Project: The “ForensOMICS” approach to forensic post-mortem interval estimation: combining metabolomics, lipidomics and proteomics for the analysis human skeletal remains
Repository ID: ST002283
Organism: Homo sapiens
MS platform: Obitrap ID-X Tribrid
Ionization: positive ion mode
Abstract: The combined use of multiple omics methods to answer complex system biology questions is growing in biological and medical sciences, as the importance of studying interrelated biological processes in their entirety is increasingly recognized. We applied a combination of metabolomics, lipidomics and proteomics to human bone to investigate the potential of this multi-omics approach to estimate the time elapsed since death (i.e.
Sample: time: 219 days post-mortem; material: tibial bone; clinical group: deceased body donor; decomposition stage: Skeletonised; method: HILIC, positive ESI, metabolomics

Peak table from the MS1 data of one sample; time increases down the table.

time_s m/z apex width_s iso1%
376 349.1830 7.3e4 6 -
376 437.2350 6.1e4 21 -
376 345.2310 5.8e4 23 -
376 729.5907 5.5e4 37 -
376 822.5720 5.1e4 32 -
376 740.0366 5.0e4 13 -
376 598.4187 4.7e4 8 -
376 629.9712 4.5e4 4 -
376 735.0217 4.2e4 23 -
376 378.3578 3.7e4 6 -
376 483.4074 3.7e4 3 -
376 718.0246 3.5e4 8 -
376 696.0110 3.4e4 7 -
376 135.0661 3.3e4 5 -
376 908.5595 3.3e4 3 -
378 464.9671 4.6e4 5 -
378 543.3396 4.3e4 6 -
379 594.9459 6.3e4 19 -
379 612.4255 6.2e4 8 -
379 556.3558 4.1e4 11 -
379 509.3280 3.3e4 12 -
379 298.1854 3.2e4 8 -
379 238.0791 3.2e4 5 -
381 277.1176 6.9e4 11 -
382 598.0844 7.5e4 5 -
382 484.3793 4.5e4 4 -
382 554.3925 4.4e4 20 -
382 582.5921 3.9e4 7 -
382 583.7439 3.7e4 5 -
382 607.4568 3.4e4 5 -
382 196.1256 3.3e4 6 -
383 449.6237 6.1e4 3 -
383 537.5345 5.7e4 29 -
383 651.7887 5.5e4 4 -
383 556.4407 5.1e4 11 -
383 684.7637 4.8e4 3 -
383 510.4355 4.7e4 7 -
383 688.9348 4.4e4 3 -
383 602.9426 4.0e4 3 -
383 525.2868 3.5e4 7 -
383 776.9875 3.3e4 6 -
384 554.0582 9.2e4 5 -
384 423.7767 5.6e4 17 -
384 723.4591 4.4e4 11 -
385 229.1541 5.3e4 12 -
385 585.4435 4.6e4 22 -
386 611.0521 1.8e5 36 -
386 519.7765 5.6e4 8 -
386 967.6617 3.9e4 6 -
387 754.9747 5.3e4 12 -
387 539.7171 4.7e4 10 -
387 370.7354 4.5e4 11 -
387 924.6391 3.9e4 5 -
387 488.3076 3.9e4 10 -
387 952.0888 3.7e4 6 -
388 538.6783 5.6e4 26 -
388 591.3810 5.0e4 14 -
388 745.4731 3.2e4 4 -
389 621.8935 1.9e5 33 -
389 640.4028 1.6e5 16 104
389 567.6947 1.5e5 14 -
389 626.3962 9.5e4 9 -
389 137.0817 8.0e4 5 -
389 929.5745 6.3e4 22 83
389 866.5977 3.4e4 10 -
389 106.0859 3.3e4 9 -
389 415.2538 3.2e4 8 -
389 446.2588 3.2e4 3 -
389 596.3768 2.5e5 23 87
389 478.9742 2.5e5 13 74
389 841.5217 2.3e5 6 75
389 533.3396 2.1e5 14 -
389 819.5091 2.0e5 21 86
389 489.3137 2.0e5 4 -
389 467.3005 1.9e5 3 -
389 538.3441 1.9e5 5 -
389 327.2007 1.8e5 63 -
389 483.3758 1.7e5 21 -
389 328.2322 1.7e5 12 -
389 843.5815 1.6e5 2 47
389 907.5608 1.5e5 4 34
389 863.5349 1.5e5 20 90
389 284.2061 1.5e5 4 -
389 416.2851 1.4e5 9 -
389 445.2876 1.4e5 5 -
389 423.2748 1.4e5 40 -
389 749.0367 1.2e5 21 -
389 740.4625 1.1e5 26 -
389 901.6238 1.1e5 13 110
389 684.4290 1.1e5 2 -
389 885.5482 1.0e5 23 132
389 134.0709 9.3e4 20 -
389 653.4133 9.1e4 13 -
389 597.3801 8.9e4 5 -
389 880.6125 8.6e4 7 -
389 655.7473 8.1e4 10 -
389 401.7635 7.4e4 5 -
389 684.7637 6.5e4 13 -
389 474.2903 6.5e4 10 -
389 651.9843 6.0e4 6 -
